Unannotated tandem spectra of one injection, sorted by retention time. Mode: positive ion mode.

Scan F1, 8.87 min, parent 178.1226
91.0554[7] / 119.0460[19] / 131.0056[10] / 136.8678[5] / 167.0192[6] / 169.9814[8] / 178.1244[100]

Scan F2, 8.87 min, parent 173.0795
112.1126[10] / 116.0064[13] / 131.9294[13] / 133.9261[12] / 158.0664[5] / 173.0804[100]

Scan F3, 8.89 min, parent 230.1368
105.0689[18] / 112.0282[100] / 112.9941[27] / 131.0016[73] / 149.0081[15] / 173.0694[15] / 187.1156[38] / 193.1196[18] / 212.1598[16] / 223.0434[30]

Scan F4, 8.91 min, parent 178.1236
131.0102[10] / 135.0581[4] / 160.1115[5] / 163.1131[3] / 167.0207[7] / 175.0305[8] / 178.1243[100]

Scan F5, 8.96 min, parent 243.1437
109.0990[9] / 112.0296[22] / 121.0272[22] / 123.1173[11] / 130.9994[20] / 149.0110[41] / 160.0482[13] / 164.9904[15] / 167.0236[36] / 175.1376[11] / 184.0978[11] / 189.1595[15] / 197.1207[53] / 206.1250[52] / 212.2489[10] / 215.0951[13] / 215.1322[15] / 243.1464[100]

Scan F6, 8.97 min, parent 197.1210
81.0678[41] / 95.0829[23] / 96.0901[12] / 100.9893[9] / 110.1061[10] / 112.9897[24] / 116.9466[7] / 116.9874[13] / 130.9992[36] / 133.0659[9] / 133.1048[10] / 135.1157[19] / 148.1232[15] / 149.0119[100] / 153.1248[9] / 167.0221[74] / 172.9742[11] / 183.1785[8]

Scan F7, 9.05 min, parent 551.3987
95.0851[4] / 145.0876[10] / 149.0151[5] / 149.1287[4] / 197.1217[8] / 206.1270[13] / 243.1458[14] / 263.2397[6] / 313.2730[7] / 319.1966[6] / 337.2085[13] / 339.2174[4] / 374.2590[100] / 374.7631[42] / 375.2629[14] / 549.3307[6] / 549.3803[5] / 551.3906[5]

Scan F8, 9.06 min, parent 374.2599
95.0860[4] / 109.1029[3] / 112.0282[5] / 131.0016[15] / 149.0093[5] / 167.0196[6] / 206.1263[5] / 223.0520[4] / 243.1413[9] / 245.2209[3] / 263.2371[8] / 319.1930[9] / 320.2047[4] / 337.2058[34] / 338.2092[4] / 355.2149[4] / 355.2825[3] / 374.2592[100]

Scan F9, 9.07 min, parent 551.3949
95.0799[4] / 109.1021[4] / 131.0008[5] / 149.0166[5] / 197.1197[18] / 206.1235[5] / 223.0445[4] / 243.1444[9] / 319.1944[9] / 337.2026[20] / 338.2068[4] / 373.2314[5] / 374.2597[100] / 374.7099[5] / 374.7628[52] / 375.2600[15] / 549.3684[4] / 551.3953[15]

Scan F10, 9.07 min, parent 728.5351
197.1223[3] / 243.1422[5] / 337.2055[6] / 374.2596[40] / 374.7599[17] / 375.2637[5] / 377.2671[100] / 378.2709[18] / 551.3984[21] / 551.9001[15] / 552.3976[6]

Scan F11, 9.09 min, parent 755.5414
135.0119[4] / 221.1215[9] / 337.2094[4] / 374.2586[8] / 377.2675[27] / 378.2699[5] / 398.2620[19] / 398.7649[5] / 399.2614[6] / 401.2668[100] / 402.2689[19] / 403.2762[4] / 575.4045[17] / 575.9045[7] / 734.5077[5] / 752.5193[4]

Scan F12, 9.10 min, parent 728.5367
131.0019[3] / 197.1211[3] / 319.1940[4] / 337.2059[13] / 374.2589[51] / 374.7614[24] / 375.2618[6] / 377.2669[100] / 378.2701[18] / 551.3975[30] / 551.8989[23] / 552.4016[8]

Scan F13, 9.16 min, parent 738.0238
263.2390[91] / 334.1718[38] / 335.1689[92] / 337.2746[45] / 377.2694[65] / 378.2706[68] / 379.2726[100] / 382.2460[62] / 382.7528[44] / 383.2451[98] / 383.7480[64] / 384.2462[54] / 386.2613[81] / 409.2022[68] / 559.3882[50] / 560.3873[75] / 560.8881[54] / 561.3853[40]

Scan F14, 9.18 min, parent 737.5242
263.2375[55] / 335.1649[35] / 374.2616[25] / 377.2656[67] / 378.2726[89] / 379.2754[100] / 380.2761[25] / 382.2413[38] / 382.7492[18] / 383.2488[68] / 383.7466[24] / 384.2408[20] / 409.2041[21] / 559.3857[26] / 560.3882[61] / 560.8852[48] / 561.3871[17] / 563.3948[27]

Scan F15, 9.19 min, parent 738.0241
245.2315[38] / 263.2373[61] / 335.1684[72] / 337.2795[40] / 378.2693[32] / 379.2769[53] / 380.2798[51] / 382.2424[50] / 383.2471[100] / 383.7475[46] / 384.2468[48] / 386.2580[48] / 409.1987[48] / 559.3848[47] / 560.3798[77] / 561.3864[56] / 563.3998[55] / 563.8958[41]

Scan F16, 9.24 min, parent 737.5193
263.2373[41] / 335.1678[33] / 377.2675[53] / 378.2690[100] / 379.2737[93] / 380.2758[20] / 382.2469[31] / 383.2437[45] / 383.7445[27] / 384.2418[14] / 409.2014[27] / 411.2038[16] / 413.2028[13] / 559.3902[14] / 560.3808[37] / 560.8910[29] / 561.3821[27] / 561.8751[22]

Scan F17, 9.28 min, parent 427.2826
120.0796[6] / 126.0306[6] / 197.1248[3] / 208.0548[3] / 231.1656[3] / 248.1390[11] / 251.1447[3] / 253.8974[3] / 337.2012[4] / 344.2512[3] / 355.2187[4] / 374.2581[13] / 374.7643[6] / 375.2623[3] / 393.2385[3] / 425.2717[4] / 425.3167[4] / 427.2823[100]

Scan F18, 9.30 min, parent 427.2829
165.0932[5] / 166.0867[4] / 167.0908[4] / 235.1130[4] / 243.1399[5] / 248.1410[17] / 263.2376[5] / 290.2536[5] / 337.2059[13] / 338.2081[5] / 373.2132[5] / 374.2617[14] / 374.7683[7] / 390.3344[5] / 425.2688[6] / 425.3128[6] / 425.7653[5] / 427.2809[100]

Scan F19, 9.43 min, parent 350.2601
112.0275[24] / 121.0281[10] / 131.0043[11] / 137.0981[9] / 149.0105[14] / 171.1141[10] / 185.0096[9] / 218.1467[13] / 223.0519[25] / 229.1497[10] / 231.1447[34] / 240.2379[9] / 305.1796[12] / 313.2216[17] / 313.2594[10] / 331.2162[22] / 348.2641[9] / 350.2603[100]

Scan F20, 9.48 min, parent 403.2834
120.0821[2] / 126.0324[1] / 126.9294[1] / 149.0323[1] / 167.0903[1] / 189.1138[1] / 197.0115[2] / 253.1372[1] / 295.2093[2] / 306.2896[2] / 316.2179[1] / 331.2117[2] / 350.2558[2] / 355.1675[1] / 401.2295[1] / 401.2849[4] / 401.3382[1] / 403.2846[100]

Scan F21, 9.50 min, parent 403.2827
120.0789[2] / 166.0849[4] / 174.0556[1] / 177.0288[2] / 190.0431[1] / 231.1461[2] / 266.1713[2] / 319.3387[1] / 345.1799[1] / 349.7098[1] / 350.2639[3] / 359.9641[1] / 362.7742[2] / 375.9295[1] / 384.2578[1] / 401.2798[3] / 401.3410[2] / 403.2845[100]

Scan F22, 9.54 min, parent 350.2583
95.0812[15] / 112.0288[14] / 123.1185[9] / 127.1565[14] / 131.0065[11] / 149.0136[12] / 184.0695[10] / 223.0529[20] / 231.1402[26] / 239.2312[12] / 297.7549[9] / 313.2808[28] / 327.1626[17] / 329.1605[10] / 331.2171[40] / 332.2199[18] / 348.2564[22] / 350.2610[100]

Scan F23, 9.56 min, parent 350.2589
112.0300[12] / 121.0348[7] / 131.0010[17] / 149.0117[9] / 167.0264[5] / 223.0526[8] / 231.1444[12] / 239.2360[12] / 295.1944[11] / 313.2032[17] / 313.2745[29] / 314.2732[7] / 315.2848[5] / 331.2145[22] / 331.2916[7] / 332.2184[7] / 348.2575[6] / 350.2585[100]

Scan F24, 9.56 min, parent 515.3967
112.0266[4] / 131.0017[4] / 149.0120[5] / 223.0487[6] / 231.1452[9] / 240.1493[4] / 295.1933[5] / 313.2097[7] / 331.2153[15] / 350.2590[100] / 350.7611[37] / 351.2614[12] / 387.2428[8] / 513.3561[11] / 515.3976[25]

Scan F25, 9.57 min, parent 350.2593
85.0992[9] / 95.0841[19] / 112.0300[26] / 131.0018[6] / 137.1338[10] / 149.0129[13] / 223.0584[15] / 231.1460[11] / 239.2385[30] / 256.8735[7] / 295.1913[19] / 313.2051[37] / 313.2724[12] / 314.2145[9] / 331.2164[40] / 332.2199[11] / 332.2845[12] / 350.2604[100]

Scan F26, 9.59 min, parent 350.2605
83.0836[12] / 84.0155[6] / 107.0840[13] / 112.0274[23] / 131.0018[17] / 149.0192[7] / 167.0248[8] / 178.1285[7] / 239.2364[6] / 274.1828[8] / 295.1960[10] / 303.1914[7] / 305.1953[7] / 313.2080[23] / 313.2801[14] / 331.2147[38] / 331.2874[7] / 350.2593[100]

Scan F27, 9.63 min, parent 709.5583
353.2675[100] / 354.2700[19] / 363.2633[6] / 379.2827[92] / 380.2873[23] / 541.4141[3]

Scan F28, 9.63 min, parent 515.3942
105.0740[12] / 123.1205[22] / 155.0128[12] / 205.0886[12] / 297.2098[12] / 307.1122[16] / 313.2087[38] / 328.1982[15] / 350.2594[63] / 350.7617[41] / 363.1773[12] / 387.2457[15] / 473.3498[18] / 475.3031[20] / 476.3038[20] / 512.3326[23] / 513.3220[63] / 513.3568[100]

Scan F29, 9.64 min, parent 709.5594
353.2673[100] / 354.2709[19] / 363.2670[6] / 363.7691[3] / 379.2835[90] / 380.2850[22] / 528.4091[5] / 528.9088[4] / 541.4154[5] / 541.9144[4]

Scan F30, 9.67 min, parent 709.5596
353.2671[100] / 354.2709[18] / 363.2669[6] / 379.2819[80] / 380.2854[18] / 528.4028[4]

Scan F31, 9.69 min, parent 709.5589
353.2669[100] / 354.2690[20] / 355.2734[4] / 363.2693[6] / 379.2826[80] / 380.2865[16] / 528.4019[3]

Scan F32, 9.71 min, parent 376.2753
97.0978[4] / 112.0280[21] / 131.0022[10] / 136.1257[4] / 149.0150[6] / 207.1468[4] / 223.0496[15] / 244.1547[16] / 247.2429[7] / 265.2563[9] / 275.1597[5] / 283.2577[4] / 321.2035[3] / 339.2213[15] / 340.2351[8] / 357.2316[12] / 357.3111[5] / 376.2738[100]

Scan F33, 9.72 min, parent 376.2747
95.0837[5] / 97.0697[3] / 112.0280[8] / 114.0261[3] / 130.9997[4] / 171.1158[3] / 240.1342[4] / 244.1519[11] / 265.2510[5] / 272.1149[3] / 281.0560[3] / 339.2186[3] / 339.2934[8] / 340.2301[4] / 357.0627[3] / 357.2310[8] / 358.3015[3] / 376.2772[100]

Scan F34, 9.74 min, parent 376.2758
121.0346[8] / 131.0026[5] / 149.0138[10] / 161.1297[5] / 223.0504[11] / 244.1512[10] / 265.2537[16] / 266.2590[6] / 321.2049[9] / 339.1846[5] / 339.2214[25] / 339.2862[14] / 340.2248[15] / 340.2977[7] / 357.2311[8] / 357.2959[23] / 361.2256[6] / 376.2751[100]

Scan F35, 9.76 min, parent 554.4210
131.0041[5] / 207.1292[6] / 223.0503[8] / 244.1538[18] / 321.2092[6] / 339.2223[13] / 357.2329[4] / 376.2763[100] / 376.7773[35] / 377.2726[5] / 378.2679[3] / 554.4250[12]

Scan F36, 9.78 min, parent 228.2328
83.0848[6] / 98.1033[7] / 106.9650[5] / 112.1231[5] / 116.9854[4] / 119.9751[3] / 123.1184[5] / 147.9678[5] / 157.9878[9] / 168.9735[5] / 181.1585[6] / 190.8355[8] / 228.2344[100]

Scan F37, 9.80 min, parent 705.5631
184.0739[3] / 345.2389[4] / 346.2445[4] / 349.2727[100] / 350.2744[22] / 379.2831[11] / 380.2859[4]

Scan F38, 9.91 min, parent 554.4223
149.0138[4] / 207.1317[5] / 223.0522[4] / 244.1509[10] / 321.2112[4] / 339.2221[18] / 340.2263[4] / 357.2323[6] / 376.2758[100] / 376.7758[46] / 377.2765[8] / 554.4218[30]

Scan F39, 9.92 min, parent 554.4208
112.0285[5] / 244.1551[12] / 321.2126[8] / 339.2206[21] / 340.2177[5] / 357.2297[6] / 376.2748[100] / 376.7778[31] / 377.2780[11] / 377.7859[5] / 378.2698[4] / 395.2458[5] / 554.4222[12]

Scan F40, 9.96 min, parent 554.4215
131.0027[4] / 207.1344[6] / 223.0523[7] / 244.1533[11] / 321.2110[6] / 339.2209[28] / 340.2274[5] / 357.2357[6] / 376.2753[100] / 376.7747[32] / 377.2754[12] / 413.2582[3] / 554.4209[23]

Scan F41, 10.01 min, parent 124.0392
108.0614[3] / 124.0394[100]

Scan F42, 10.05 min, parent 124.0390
122.0099[5] / 124.0390[100]

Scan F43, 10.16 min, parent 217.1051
131.0018[13] / 132.0026[15] / 143.0910[13] / 149.0160[20] / 166.9210[10] / 167.0215[10] / 175.1057[13] / 181.1234[9] / 187.1361[15] / 192.9735[9] / 196.1097[18] / 196.1419[14] / 197.1191[12] / 205.1452[14] / 217.1072[100]

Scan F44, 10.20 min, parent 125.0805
80.0501[75] / 84.0463[72] / 108.0517[97] / 114.0228[91] / 115.9640[72] / 116.9752[100] / 123.1322[100]

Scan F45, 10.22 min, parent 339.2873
79.0513[5] / 92.9766[8] / 113.0670[8] / 114.9706[7] / 137.1314[5] / 174.9950[8] / 178.0040[7] / 276.7284[6] / 278.1542[8] / 315.0725[8] / 319.3051[7] / 325.2540[5] / 325.6671[5] / 331.2198[17] / 332.2163[7] / 337.0967[6] / 337.1937[11] / 339.2865[100]

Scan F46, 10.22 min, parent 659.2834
217.1123[4] / 338.0377[4] / 339.2871[65] / 340.2907[26] / 341.2994[7] / 345.2160[5] / 356.7771[4] / 377.2535[4] / 378.1324[5] / 401.2650[3] / 582.2526[4] / 594.9833[4] / 641.4706[5] / 656.4482[5] / 656.4933[6] / 657.3879[4] / 657.4709[17] / 659.2878[100]

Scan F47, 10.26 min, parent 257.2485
85.1019[6] / 89.0555[8] / 95.0852[11] / 97.0641[11] / 97.1001[8] / 103.0767[5] / 117.0878[6] / 125.1369[7] / 131.1113[4] / 173.1569[8] / 183.9650[4] / 191.1639[6] / 201.1814[4] / 215.1297[4] / 229.1474[5] / 230.0914[5] / 257.2512[100]

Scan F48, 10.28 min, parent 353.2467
230.1402[2] / 295.1980[3] / 313.1704[2] / 331.2051[3] / 331.3042[8] / 334.0308[2] / 335.2825[3] / 340.2030[2] / 351.2393[12] / 351.2885[62] / 353.2475[100]

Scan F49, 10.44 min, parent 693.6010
339.2189[4] / 351.2884[100] / 352.2950[20] / 353.3008[4] / 363.2942[5] / 364.2884[3] / 365.3040[42] / 366.3060[14] / 367.2538[3] / 367.2991[4] / 690.5031[3] / 691.4041[4] / 691.5174[10]

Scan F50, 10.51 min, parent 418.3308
88.1136[3] / 90.0539[16] / 155.0083[6] / 203.0167[3] / 233.0845[3] / 247.1729[3] / 311.2951[5] / 312.2942[3] / 322.2891[3] / 339.1896[5] / 357.2329[3] / 360.2211[3] / 379.3441[3] / 384.9148[3] / 389.2387[6] / 394.2800[3] / 416.3102[3] / 418.3282[100]

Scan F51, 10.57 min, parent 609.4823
327.2279[100] / 328.2309[19] / 571.4025[4] / 607.3985[4]

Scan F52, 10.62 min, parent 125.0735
84.0437[24] / 84.9586[100] / 116.9705[36]

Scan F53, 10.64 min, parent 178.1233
119.0318[4] / 119.0473[15] / 121.0672[19] / 123.0872[5] / 136.0921[6] / 153.9387[9] / 159.0654[7] / 165.1006[11] / 178.1250[100]

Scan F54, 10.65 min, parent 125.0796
80.0470[39] / 84.0443[28] / 84.9598[36] / 94.0257[13] / 115.9661[44] / 125.0782[100]

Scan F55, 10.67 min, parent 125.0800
96.0434[62] / 115.9627[88] / 116.9745[100]

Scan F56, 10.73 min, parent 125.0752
84.0541[25] / 115.9622[46] / 117.9527[7] / 125.0746[100]

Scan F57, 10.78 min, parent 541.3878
77.0771[21] / 165.0546[28] / 169.0528[22] / 180.1065[21] / 181.0831[19] / 191.1724[21] / 197.1322[19] / 201.1245[22] / 263.1606[37] / 277.1816[23] / 290.1848[27] / 316.1949[23] / 317.2071[36] / 346.2511[40] / 363.2119[19] / 521.3660[20] / 526.5037[28] / 539.3596[100]

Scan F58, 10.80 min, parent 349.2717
138.0477[8] / 153.1670[11] / 191.8896[8] / 195.0112[8] / 198.1567[4] / 232.2097[8] / 235.8992[8] / 268.2369[9] / 277.8776[11] / 292.1760[18] / 302.2368[8] / 328.2007[15] / 347.1607[11] / 347.2592[17] / 347.3583[7] / 349.2741[100]

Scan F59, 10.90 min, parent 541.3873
161.1311[7] / 176.0768[9] / 205.1269[9] / 219.1433[5] / 223.0655[6] / 246.9196[8] / 290.1859[9] / 297.1589[5] / 303.1075[7] / 352.2648[7] / 357.2767[6] / 371.9126[10] / 494.3729[5] / 498.2749[6] / 538.3500[8] / 539.3707[38] / 539.4200[11] / 541.3865[100]

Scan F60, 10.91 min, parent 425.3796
81.0673[17] / 109.1014[10] / 113.0953[10] / 121.0985[11] / 123.1167[13] / 145.1016[13] / 165.1279[10] / 180.1540[10] / 183.0470[14] / 189.1649[9] / 260.2357[9] / 261.2602[11] / 274.1924[12] / 287.2441[13] / 407.3635[10] / 408.3713[12] / 423.2818[10] / 425.3744[100]

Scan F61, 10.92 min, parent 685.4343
97.1007[7] / 186.0880[7] / 217.1198[7] / 300.2654[7] / 325.2053[9] / 456.0689[7] / 485.2201[7] / 505.2409[7] / 554.1543[7] / 609.3142[7] / 611.7094[7] / 619.4017[7] / 682.3323[7] / 682.5018[8] / 682.6520[7] / 683.4008[8] / 683.4779[15] / 685.4296[100]

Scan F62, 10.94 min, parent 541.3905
105.0706[10] / 169.0093[8] / 187.1162[12] / 205.1287[16] / 210.9890[8] / 247.1317[8] / 255.1374[9] / 257.1028[10] / 261.1555[10] / 299.9206[10] / 318.2154[13] / 375.3114[8] / 424.8254[10] / 459.4263[8] / 467.8167[9] / 508.4520[9] / 539.3666[45] / 541.3867[100]

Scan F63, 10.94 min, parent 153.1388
137.1190[19] / 153.1388[100]

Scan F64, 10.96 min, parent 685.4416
145.1019[7] / 159.0795[6] / 164.1216[6] / 195.1388[7] / 214.1260[7] / 231.1791[5] / 279.2351[5] / 282.2856[6] / 285.2300[6] / 329.2460[6] / 548.5447[6] / 618.5051[6] / 638.3878[7] / 643.1815[7] / 676.7043[5] / 683.4881[16] / 683.5319[7] / 685.4362[100]

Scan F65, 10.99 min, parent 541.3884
141.0871[7] / 152.0788[6] / 159.1157[7] / 168.9795[6] / 194.0850[7] / 233.0677[6] / 234.1240[6] / 262.1413[12] / 265.2693[6] / 279.2298[15] / 302.2256[10] / 318.2315[8] / 377.0633[7] / 504.4149[14] / 539.1768[8] / 539.3766[17] / 539.4338[9] / 541.3850[100]

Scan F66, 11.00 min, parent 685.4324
127.0370[5] / 143.0851[4] / 154.1080[5] / 192.0712[4] / 223.0722[5] / 336.7305[6] / 369.2672[4] / 425.3401[4] / 439.3785[5] / 447.2019[4] / 473.2585[5] / 497.2855[5] / 509.6577[5] / 665.4859[6] / 666.5276[6] / 682.4890[9] / 683.4828[10] / 685.4317[100]

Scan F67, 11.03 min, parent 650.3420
144.0672[15] / 168.0647[19] / 186.0812[15] / 204.0879[16] / 228.9837[7] / 264.2700[21] / 265.2754[7] / 320.2637[7] / 366.1361[34] / 465.2914[6] / 541.4600[8] / 633.5043[6] / 647.4394[11] / 647.4831[10] / 648.4005[12] / 648.4372[8] / 648.4955[9] / 650.3403[100]

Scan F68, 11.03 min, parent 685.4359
101.1002[7] / 129.1435[4] / 203.1349[5] / 221.0478[5] / 286.2733[5] / 318.2095[4] / 401.3377[5] / 416.3592[4] / 488.5131[5] / 497.3620[5] / 548.2797[5] / 641.1852[7] / 643.1829[9] / 645.4392[4] / 682.4785[6] / 682.4915[6] / 683.4905[6] / 685.4330[100]

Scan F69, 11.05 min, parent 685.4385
133.1097[6] / 215.1326[6] / 233.1819[8] / 264.0969[5] / 279.1345[5] / 307.0603[5] / 313.2468[6] / 355.2744[6] / 356.2640[6] / 374.0807[5] / 617.3438[6] / 641.1929[22] / 643.1718[6] / 646.1868[6] / 651.2168[8] / 665.5596[5] / 683.4968[16] / 685.4383[100]

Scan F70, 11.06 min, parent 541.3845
90.0533[5] / 153.0948[10] / 159.8176[6] / 163.0702[7] / 175.1057[5] / 179.0831[5] / 211.0948[5] / 231.1721[5] / 234.1307[6] / 242.1631[6] / 264.2682[5] / 339.0443[8] / 383.3344[6] / 501.4002[5] / 505.2337[5] / 539.3694[15] / 539.4067[13] / 541.3882[100]

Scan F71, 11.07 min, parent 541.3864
215.1789[6] / 234.1215[5] / 251.0961[5] / 251.2021[5] / 262.1566[7] / 290.1774[7] / 291.1964[6] / 309.3510[6] / 360.3249[10] / 404.2488[6] / 429.3109[5] / 523.3514[5] / 538.3649[6] / 538.4864[9] / 539.3359[18] / 539.3975[15] / 539.4459[6] / 541.3845[100]

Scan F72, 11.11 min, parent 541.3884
94.0757[5] / 161.0158[6] / 163.0753[6] / 199.1400[6] / 203.1528[6] / 234.0889[6] / 235.0942[10] / 239.1124[6] / 264.2699[6] / 290.1876[13] / 291.2391[6] / 411.3032[5] / 413.2917[6] / 429.3786[5] / 523.3772[5] / 539.3416[21] / 539.3762[15] / 541.3889[100]

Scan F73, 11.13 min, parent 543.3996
184.8918[5] / 187.1126[5] / 190.0409[5] / 219.2097[5] / 234.1239[10] / 260.1675[7] / 263.1639[8] / 286.2054[5] / 318.2144[6] / 434.2804[6] / 487.3608[6] / 527.3979[9] / 540.4107[6] / 541.2512[5] / 541.3005[7] / 541.3876[100] / 541.4359[5] / 543.3981[29]

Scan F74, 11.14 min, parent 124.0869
105.0434[2] / 124.0860[100]

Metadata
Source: Mus musculus
Instrument: maXis
Preparation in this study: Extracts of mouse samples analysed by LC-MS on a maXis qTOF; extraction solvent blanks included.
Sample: genotype: Cd8a knockout; model: MUP-uPA
Project: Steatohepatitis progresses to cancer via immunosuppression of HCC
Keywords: HCC, NAFLD, NASH
